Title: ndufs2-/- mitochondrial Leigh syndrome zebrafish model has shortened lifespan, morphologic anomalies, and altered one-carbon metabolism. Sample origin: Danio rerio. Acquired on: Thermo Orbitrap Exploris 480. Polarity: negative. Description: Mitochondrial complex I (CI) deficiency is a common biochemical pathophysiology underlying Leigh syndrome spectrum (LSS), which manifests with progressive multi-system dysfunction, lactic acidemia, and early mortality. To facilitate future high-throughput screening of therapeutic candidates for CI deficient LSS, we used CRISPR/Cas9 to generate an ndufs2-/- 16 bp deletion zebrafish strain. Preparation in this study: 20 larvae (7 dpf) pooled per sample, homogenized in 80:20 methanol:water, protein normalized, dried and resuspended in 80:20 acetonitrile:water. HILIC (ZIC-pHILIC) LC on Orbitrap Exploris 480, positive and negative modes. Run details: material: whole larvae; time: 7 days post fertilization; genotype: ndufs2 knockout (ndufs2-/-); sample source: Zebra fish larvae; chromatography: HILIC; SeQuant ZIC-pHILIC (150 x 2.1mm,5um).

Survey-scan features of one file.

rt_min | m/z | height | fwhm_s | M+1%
2.52 | 187.025 | 2.2e5 | 47 | -
2.54 | 136.943 | 1.4e6 | 67 | -
2.56 | 166.051 | 6.7e5 | 29 | -
2.56 | 840.534 | 5.2e5 | 37 | 56
2.56 | 242.050 | 4.2e5 | 33 | -
2.56 | 773.547 | 3.9e5 | 62 | -
2.56 | 808.516 | 3.2e5 | 24 | -
2.56 | 187.062 | 2.4e5 | 110 | -
2.56 | 862.563 | 2.2e5 | 106 | -
2.56 | 787.563 | 2.2e5 | 33 | -
2.56 | 855.505 | 2.1e5 | 33 | -
2.56 | 700.531 | 2.0e5 | 40 | -
2.56 | 878.500 | 2.0e5 | 29 | 76
2.56 | 721.503 | 1.4e5 | 33 | -
2.56 | 552.332 | 1.4e5 | 94 | -
2.59 | 885.553 | 1.9e6 | 30 | 49
2.59 | 208.066 | 1.2e6 | 42 | 12
2.59 | 883.537 | 1.1e6 | 32 | 46
2.59 | 766.542 | 9.5e5 | 46 | 49
2.59 | 764.526 | 8.4e5 | 36 | 51
2.59 | 238.997 | 7.7e5 | 59 | -
2.59 | 165.056 | 7.6e5 | 64 | -
2.59 | 788.547 | 7.1e5 | 30 | 47
2.59 | 116.935 | 6.7e5 | 49 | -
2.59 | 792.548 | 6.6e5 | 30 | 22
2.59 | 774.547 | 6.5e5 | 79 | -
2.59 | 796.547 | 6.2e5 | 30 | 55
2.59 | 909.552 | 5.3e5 | 32 | 57
2.59 | 744.521 | 4.6e5 | 44 | -
2.59 | 806.500 | 4.3e5 | 32 | -
2.59 | 810.532 | 3.9e5 | 32 | 47
2.59 | 749.535 | 3.6e5 | 17 | 60
2.59 | 821.578 | 3.3e5 | 24 | -
2.59 | 139.939 | 2.4e5 | 93 | -
2.59 | 293.180 | 2.2e5 | 90 | -
2.59 | 87.839 | 2.2e5 | 33 | -
2.59 | 686.515 | 2.1e5 | 89 | -
2.59 | 739.514 | 2.1e5 | 79 | -
2.59 | 714.510 | 2.1e5 | 34 | -
2.59 | 868.565 | 2.0e5 | 46 | -
2.59 | 817.582 | 1.9e5 | 34 | -
2.59 | 745.572 | 1.9e5 | 33 | -
2.59 | 174.955 | 1.8e5 | 102 | -
2.59 | 92.726 | 1.8e5 | 33 | -
2.59 | 825.579 | 1.7e5 | 42 | -
2.59 | 889.597 | 1.6e5 | 9 | -
2.59 | 893.613 | 1.6e5 | 34 | -
2.59 | 805.583 | 1.6e5 | 36 | -
2.59 | 793.561 | 1.5e5 | 33 | -
2.61 | 114.937 | 1.3e6 | 50 | -
2.61 | 116.929 | 8.9e5 | 97 | -
2.61 | 716.526 | 7.8e5 | 96 | 42
2.61 | 837.551 | 4.2e5 | 17 | 73
2.61 | 228.034 | 3.3e5 | 50 | -
2.61 | 240.994 | 2.9e5 | 50 | -
2.61 | 790.563 | 2.8e5 | 39 | -
2.61 | 460.765 | 2.7e5 | 34 | -
2.61 | 171.140 | 2.6e5 | 170 | -
2.61 | 881.521 | 2.5e5 | 33 | -
2.61 | 150.002 | 2.4e5 | 50 | -
2.61 | 130.932 | 2.1e5 | 40 | -
2.61 | 748.522 | 2.0e5 | 80 | -
2.61 | 745.561 | 1.8e5 | 34 | -
2.61 | 461.762 | 1.6e5 | 27 | -
2.61 | 205.109 | 1.5e5 | 69 | -
2.61 | 530.830 | 1.5e5 | 27 | -
2.64 | 149.906 | 1.9e5 | 20 | -
2.64 | 192.067 | 1.5e5 | 110 | -
2.66 | 99.009 | 4.0e5 | 80 | -
2.66 | 174.041 | 2.0e5 | 159 | -
2.66 | 174.086 | 1.5e5 | 76 | -
2.78 | 250.076 | 2.0e5 | 49 | -
2.80 | 137.941 | 1.7e6 | 94 | -
2.80 | 159.067 | 7.8e5 | 30 | -
2.80 | 110.940 | 2.7e5 | 104 | -
2.80 | 118.051 | 1.7e5 | 40 | -
2.80 | 232.980 | 1.6e5 | 39 | -
2.80 | 220.066 | 1.4e5 | 11 | -
2.83 | 227.130 | 2.2e5 | 39 | -
2.85 | 175.062 | 7.8e5 | 14 | -
2.87 | 742.542 | 2.9e5 | 64 | 36
2.87 | 786.532 | 2.0e5 | 13 | -
2.90 | 111.020 | 2.2e6 | 39 | -
2.90 | 173.082 | 1.7e6 | 83 | -
2.90 | 88.004 | 2.7e5 | 167 | -
2.90 | 474.265 | 2.4e5 | 100 | -
2.90 | 847.629 | 1.8e5 | 126 | -
2.97 | 197.023 | 1.4e5 | 36 | -
2.99 | 194.050 | 4.7e5 | 66 | -
2.99 | 208.073 | 4.1e5 | 104 | -
2.99 | 827.594 | 3.1e5 | 31 | -
2.99 | 792.534 | 2.6e5 | 24 | -
2.99 | 248.097 | 1.9e5 | 123 | -
2.99 | 461.266 | 1.8e5 | 50 | -
2.99 | 747.500 | 1.8e5 | 67 | -
2.99 | 203.020 | 1.6e5 | 56 | -
2.99 | 812.547 | 1.6e5 | 24 | -
2.99 | 229.109 | 1.5e5 | 41 | -
2.99 | 183.030 | 1.5e5 | 20 | -
2.99 | 777.529 | 1.4e5 | 39 | -
3.02 | 794.550 | 2.2e6 | 31 | 45
3.02 | 238.076 | 7.0e5 | 80 | -
3.02 | 297.154 | 6.8e5 | 94 | -
3.02 | 236.097 | 5.6e5 | 97 | -
3.02 | 744.557 | 4.9e5 | 54 | -
3.02 | 829.610 | 4.5e5 | 30 | 50
3.02 | 182.989 | 3.7e5 | 151 | -
3.02 | 460.911 | 3.4e5 | 26 | -
3.02 | 804.578 | 3.2e5 | 77 | -
3.02 | 875.594 | 3.1e5 | 30 | -
3.02 | 933.575 | 3.0e5 | 83 | 73
3.02 | 305.217 | 2.8e5 | 64 | -
3.02 | 841.537 | 2.7e5 | 21 | -
3.02 | 508.888 | 2.6e5 | 34 | -
3.02 | 115.042 | 2.6e5 | 29 | -
3.02 | 800.567 | 2.6e5 | 51 | -
3.02 | 311.072 | 2.5e5 | 86 | -
3.02 | 492.875 | 2.4e5 | 66 | -
3.02 | 892.610 | 2.4e5 | 30 | -
3.02 | 823.564 | 2.4e5 | 9 | -
3.02 | 737.539 | 2.1e5 | 51 | -
3.02 | 542.849 | 2.1e5 | 24 | -
3.02 | 768.534 | 2.0e5 | 110 | -
3.02 | 89.065 | 1.8e5 | 67 | -
3.02 | 214.145 | 1.8e5 | 50 | -
3.02 | 510.885 | 1.8e5 | 44 | -
3.02 | 842.530 | 1.7e5 | 27 | -
3.02 | 825.579 | 1.7e5 | 16 | -
3.02 | 100.004 | 1.4e5 | 147 | -
3.02 | 866.590 | 1.4e5 | 10 | -
3.04 | 887.590 | 1.4e6 | 64 | -
3.04 | 836.548 | 5.3e5 | 67 | -
3.04 | 816.578 | 4.2e5 | 77 | -
3.04 | 775.563 | 4.1e5 | 31 | 67
3.04 | 760.516 | 3.9e5 | 33 | 64
3.04 | 494.872 | 3.1e5 | 99 | -
3.04 | 215.093 | 2.7e5 | 87 | -
3.04 | 822.581 | 2.7e5 | 16 | -
3.04 | 792.558 | 2.6e5 | 76 | 69
3.04 | 768.558 | 2.5e5 | 44 | 61
3.04 | 745.572 | 2.2e5 | 27 | -
3.04 | 189.114 | 2.1e5 | 60 | -
3.04 | 184.062 | 1.9e5 | 60 | -
3.04 | 547.296 | 1.8e5 | 64 | -
3.04 | 255.089 | 1.6e5 | 17 | -
3.04 | 818.573 | 1.6e5 | 67 | -
3.04 | 747.532 | 1.6e5 | 37 | -
3.04 | 878.500 | 1.5e5 | 34 | -
3.06 | 311.170 | 1.5e6 | 99 | -
3.06 | 308.118 | 5.2e5 | 94 | -
3.06 | 253.087 | 4.1e5 | 103 | -
3.06 | 599.322 | 3.8e5 | 70 | -
3.06 | 846.626 | 3.2e5 | 51 | -
3.06 | 246.058 | 2.8e5 | 104 | -
3.06 | 221.155 | 2.6e5 | 90 | -
3.06 | 103.015 | 2.3e5 | 114 | -
3.06 | 462.908 | 2.0e5 | 51 | -
3.06 | 740.526 | 1.8e5 | 41 | -
3.06 | 540.852 | 1.5e5 | 33 | -
3.09 | 172.958 | 2.1e6 | 99 | -
3.09 | 185.010 | 1.7e6 | 80 | 9
3.09 | 166.055 | 6.9e5 | 116 | -
3.09 | 154.948 | 4.1e5 | 97 | -
3.09 | 181.055 | 3.9e5 | 40 | -
3.09 | 231.975 | 3.4e5 | 26 | -
3.09 | 201.114 | 3.2e5 | 97 | -
3.09 | 272.061 | 2.6e5 | 69 | -
3.09 | 745.524 | 2.3e5 | 91 | -
3.09 | 219.028 | 2.2e5 | 41 | -
3.09 | 173.958 | 2.2e5 | 86 | -
3.09 | 160.912 | 2.1e5 | 123 | -
3.09 | 229.156 | 2.1e5 | 90 | -
3.09 | 83.051 | 2.1e5 | 10 | -
3.09 | 844.610 | 1.9e5 | 127 | -
3.09 | 196.065 | 1.9e5 | 110 | -
3.09 | 169.051 | 1.9e5 | 81 | -
3.09 | 544.846 | 1.6e5 | 113 | -
3.09 | 310.175 | 1.5e5 | 34 | -
3.09 | 297.067 | 1.4e5 | 44 | -
3.11 | 227.068 | 2.1e6 | 57 | 9
3.11 | 198.054 | 1.3e6 | 43 | 8
3.11 | 127.040 | 9.4e5 | 10 | -
3.11 | 339.201 | 7.3e5 | 90 | -
3.11 | 217.031 | 6.1e5 | 40 | -
3.11 | 143.072 | 5.9e5 | 76 | -
3.11 | 270.102 | 5.7e5 | 117 | -
3.11 | 169.099 | 5.4e5 | 104 | -
3.11 | 160.044 | 5.0e5 | 94 | -
3.11 | 135.013 | 4.4e5 | 34 | -
3.11 | 149.995 | 3.9e5 | 166 | -
3.11 | 294.180 | 3.2e5 | 104 | -
3.11 | 201.077 | 3.0e5 | 89 | -
3.11 | 178.074 | 2.2e5 | 61 | -
3.11 | 163.081 | 1.7e5 | 36 | -
3.11 | 830.580 | 1.5e5 | 41 | -
3.11 | 127.004 | 1.5e5 | 81 | -
3.14 | 89.025 | 1.5e6 | 233 | -
3.14 | 265.042 | 8.0e5 | 59 | -
3.14 | 326.189 | 6.2e5 | 93 | -
3.14 | 523.256 | 6.0e5 | 113 | -
3.14 | 820.600 | 4.4e5 | 103 | -
3.14 | 291.201 | 3.2e5 | 96 | -
3.14 | 112.016 | 2.6e5 | 97 | -
3.14 | 128.933 | 2.2e5 | 24 | -
3.14 | 217.109 | 1.9e5 | 97 | -
3.14 | 135.971 | 1.9e5 | 119 | -
3.14 | 791.566 | 1.6e5 | 24 | -
3.14 | 885.574 | 1.5e5 | 59 | -
3.16 | 356.086 | 2.3e5 | 57 | -
3.16 | 126.988 | 1.9e5 | 16 | -
3.16 | 398.130 | 1.9e5 | 99 | -
3.16 | 209.046 | 1.8e5 | 60 | -
3.16 | 96.960 | 1.5e5 | 21 | -
3.18 | 241.073 | 2.8e5 | 78 | -
3.18 | 528.833 | 1.9e5 | 106 | -
3.18 | 99.957 | 1.5e5 | 13 | -
3.21 | 287.089 | 3.4e5 | 60 | -
3.21 | 224.060 | 2.3e5 | 51 | -
3.21 | 231.996 | 1.6e5 | 106 | -
3.21 | 144.067 | 1.6e5 | 43 | -
3.23 | 162.078 | 2.0e6 | 41 | -
3.23 | 241.076 | 3.1e5 | 39 | -
3.23 | 278.090 | 2.6e5 | 54 | -
3.25 | 184.002 | 5.7e5 | 87 | -
3.25 | 149.993 | 3.6e5 | 106 | -
3.25 | 270.074 | 3.5e5 | 56 | -
3.25 | 126.936 | 2.8e5 | 30 | -
3.25 | 506.891 | 2.1e5 | 94 | -
3.25 | 213.016 | 2.1e5 | 81 | -
3.25 | 236.094 | 1.8e5 | 73 | -
3.25 | 106.987 | 1.7e5 | 127 | -
3.25 | 126.905 | 1.6e5 | 104 | -
3.25 | 142.051 | 1.5e5 | 100 | -
3.25 | 221.083 | 1.4e5 | 113 | -
3.28 | 269.177 | 1.8e5 | 31 | -
3.28 | 861.575 | 1.5e5 | 44 | -
3.30 | 531.301 | 1.5e6 | 6 | -
3.30 | 298.157 | 1.8e5 | 90 | -
3.30 | 146.046 | 1.4e5 | 13 | -
3.33 | 205.084 | 2.6e5 | 41 | -
3.33 | 496.869 | 2.4e5 | 106 | -
3.33 | 252.074 | 1.7e5 | 89 | -
3.35 | 293.177 | 1.4e6 | 136 | -
3.35 | 173.046 | 9.5e5 | 43 | -
3.35 | 261.135 | 5.0e5 | 24 | -
3.35 | 171.067 | 4.9e5 | 103 | -
3.35 | 161.082 | 4.9e5 | 64 | -
3.35 | 255.237 | 1.8e5 | 16 | -
3.35 | 530.830 | 1.6e5 | 68 | -
3.37 | 227.093 | 4.5e5 | 14 | -
3.40 | 99.009 | 4.2e5 | 14 | -
3.40 | 300.992 | 2.2e5 | 59 | -
3.40 | 900.597 | 1.9e5 | 10 | -
3.40 | 474.927 | 1.5e5 | 103 | -
3.42 | 136.943 | 1.2e6 | 30 | -
3.42 | 143.035 | 4.2e5 | 20 | -
3.42 | 277.185 | 4.0e5 | 90 | -
3.42 | 312.173 | 3.2e5 | 83 | -
3.42 | 339.099 | 2.7e5 | 64 | -
3.42 | 241.120 | 2.0e5 | 100 | -
3.42 | 868.565 | 1.7e5 | 17 | -
3.42 | 156.002 | 1.5e5 | 99 | -
3.44 | 124.002 | 9.2e5 | 206 | -
3.44 | 129.008 | 7.0e5 | 91 | -
3.44 | 234.064 | 2.6e5 | 61 | -
3.44 | 97.066 | 1.8e5 | 66 | -
3.44 | 257.240 | 1.7e5 | 89 | -
3.44 | 208.972 | 1.7e5 | 53 | -
3.44 | 216.016 | 1.7e5 | 110 | -
3.47 | 192.034 | 5.4e5 | 43 | -
3.47 | 130.015 | 4.1e5 | 91 | -
3.47 | 158.912 | 2.4e5 | 121 | -
3.47 | 127.003 | 1.4e5 | 73 | -
3.49 | 122.033 | 1.1e6 | 39 | -
3.49 | 199.062 | 2.8e5 | 36 | -
3.49 | 245.140 | 1.8e5 | 91 | -
3.49 | 340.204 | 1.7e5 | 94 | -
3.49 | 272.030 | 1.6e5 | 33 | -
3.52 | 159.103 | 9.7e5 | 44 | -
3.52 | 232.925 | 2.6e5 | 79 | -
3.52 | 170.997 | 1.5e5 | 106 | -
3.54 | 888.594 | 7.0e5 | 50 | 26
3.54 | 99.009 | 5.0e5 | 10 | -
3.54 | 257.240 | 1.6e5 | 21 | -
3.54 | 113.061 | 1.6e5 | 21 | -
3.54 | 815.594 | 1.5e5 | 68 | -
3.54 | 740.526 | 1.4e5 | 27 | -
3.56 | 157.051 | 1.2e6 | 17 | -
3.56 | 309.172 | 5.6e5 | 131 | -
3.56 | 193.088 | 4.4e5 | 33 | -
3.56 | 458.914 | 3.0e5 | 64 | -
3.56 | 201.943 | 2.3e5 | 80 | -
3.56 | 200.130 | 2.2e5 | 23 | -
3.56 | 190.052 | 1.6e5 | 73 | -
3.56 | 821.568 | 1.6e5 | 58 | -
3.56 | 232.980 | 1.5e5 | 56 | -
3.56 | 231.088 | 1.5e5 | 104 | -
3.56 | 257.177 | 1.5e5 | 26 | -
3.59 | 165.020 | 1.1e6 | 103 | -
3.59 | 168.003 | 3.0e5 | 100 | -
3.59 | 130.958 | 2.9e5 | 90 | -
3.59 | 315.182 | 2.5e5 | 34 | -
3.61 | 119.060 | 1.8e5 | 38 | -
3.61 | 138.988 | 1.8e5 | 104 | -
3.61 | 293.056 | 1.4e5 | 48 | -
3.63 | 279.010 | 1.9e6 | 46 | -
3.63 | 185.082 | 1.1e6 | 16 | 9
3.63 | 192.998 | 5.8e5 | 71 | -
3.63 | 199.062 | 2.6e5 | 14 | -
3.63 | 198.955 | 1.6e5 | 47 | -
3.63 | 445.984 | 1.5e5 | 23 | -
3.66 | 87.045 | 3.0e5 | 13 | -
3.66 | 203.033 | 2.0e5 | 41 | -
3.66 | 223.002 | 2.0e5 | 37 | -
3.66 | 308.188 | 1.6e5 | 140 | -
3.68 | 185.969 | 7.2e5 | 80 | -
3.68 | 316.966 | 1.7e5 | 50 | -
3.71 | 236.106 | 4.4e5 | 98 | -
3.71 | 430.010 | 3.3e5 | 27 | -
3.71 | 236.061 | 1.5e5 | 44 | -
3.71 | 830.580 | 1.4e5 | 26 | -
3.73 | 248.081 | 1.4e6 | 73 | 25
3.73 | 273.054 | 1.0e6 | 117 | 15
3.73 | 210.014 | 9.6e5 | 63 | -
3.73 | 294.984 | 6.3e5 | 46 | -
3.73 | 99.009 | 5.0e5 | 10 | -
3.73 | 330.204 | 4.5e5 | 20 | -
3.73 | 174.057 | 3.2e5 | 67 | -
3.73 | 187.966 | 2.8e5 | 86 | -
3.73 | 161.063 | 2.5e5 | 36 | -
3.73 | 94.925 | 1.8e5 | 113 | -
3.73 | 193.001 | 1.5e5 | 100 | -
3.73 | 791.565 | 1.4e5 | 76 | -
3.73 | 213.114 | 1.4e5 | 50 | -
3.75 | 277.084 | 2.2e6 | 133 | 15
3.75 | 188.093 | 1.1e6 | 76 | -
3.75 | 229.039 | 4.0e5 | 26 | -
3.75 | 184.098 | 3.1e5 | 123 | -
3.75 | 175.098 | 2.8e5 | 70 | -
3.75 | 257.079 | 2.0e5 | 51 | -
3.75 | 185.028 | 1.9e5 | 94 | -
3.75 | 514.286 | 1.7e5 | 60 | -
3.75 | 225.988 | 1.5e5 | 54 | -
3.78 | 208.986 | 5.2e5 | 134 | -
3.78 | 119.976 | 4.7e5 | 21 | -
3.78 | 247.113 | 1.8e5 | 14 | -
3.80 | 239.062 | 2.7e5 | 17 | 25
3.83 | 178.037 | 1.6e5 | 43 | -
3.83 | 154.088 | 1.6e5 | 96 | -
3.87 | 236.043 | 7.2e5 | 34 | -
3.87 | 215.141 | 1.6e5 | 24 | -
3.87 | 249.079 | 1.6e5 | 71 | -
3.90 | 151.040 | 2.0e5 | 37 | -
3.90 | 210.983 | 1.8e5 | 142 | -
3.90 | 274.036 | 1.7e5 | 36 | -
3.90 | 199.062 | 1.6e5 | 20 | -
3.90 | 117.057 | 1.5e5 | 13 | -
3.90 | 893.613 | 1.4e5 | 40 | -
3.92 | 285.272 | 2.1e5 | 69 | -
3.92 | 230.013 | 2.0e5 | 44 | -
3.94 | 792.578 | 3.8e5 | 33 | 44
3.94 | 116.973 | 3.1e5 | 101 | -
3.94 | 787.563 | 1.4e5 | 36 | -
4.02 | 92.928 | 3.1e5 | 43 | -
4.02 | 123.902 | 1.4e5 | 53 | -
4.02 | 239.141 | 1.4e5 | 154 | -
4.04 | 210.008 | 1.0e6 | 27 | -
4.04 | 257.240 | 2.0e5 | 40 | -
4.06 | 212.988 | 1.8e5 | 73 | -
4.09 | 302.067 | 8.3e5 | 44 | -
4.09 | 300.194 | 1.6e5 | 34 | -
4.11 | 133.051 | 1.6e5 | 29 | -
4.13 | 309.096 | 3.6e5 | 37 | -
4.16 | 133.992 | 2.1e6 | 21 | -
4.20 | 204.053 | 2.9e5 | 34 | -
4.23 | 157.014 | 1.4e5 | 120 | -
4.28 | 304.064 | 2.8e5 | 41 | -
4.30 | 327.182 | 3.6e5 | 124 | -
4.30 | 83.050 | 1.7e5 | 34 | -
4.32 | 139.976 | 1.5e5 | 46 | -
4.35 | 167.072 | 1.4e5 | 124 | -
4.37 | 326.111 | 3.9e5 | 43 | -
4.40 | 134.048 | 5.1e5 | 43 | -
4.40 | 266.090 | 1.6e5 | 43 | -
4.40 | 152.018 | 1.4e5 | 17 | -
4.44 | 741.904 | 2.2e5 | 13 | 104
4.44 | 210.018 | 1.5e5 | 19 | -
4.47 | 151.007 | 1.9e5 | 19 | -
4.51 | 147.067 | 6.7e5 | 27 | -
4.54 | 720.899 | 6.7e5 | 13 | 78
4.54 | 523.256 | 6.5e5 | 14 | 28
4.54 | 232.029 | 4.8e5 | 16 | -
4.54 | 249.089 | 2.5e5 | 57 | -
4.54 | 136.992 | 2.5e5 | 13 | -
4.54 | 247.119 | 1.6e5 | 23 | -
4.54 | 273.110 | 1.6e5 | 19 | -
4.56 | 295.082 | 1.6e6 | 6 | -
4.56 | 158.083 | 8.2e5 | 96 | -
4.56 | 481.247 | 3.7e5 | 20 | -
4.56 | 254.992 | 2.4e5 | 53 | -
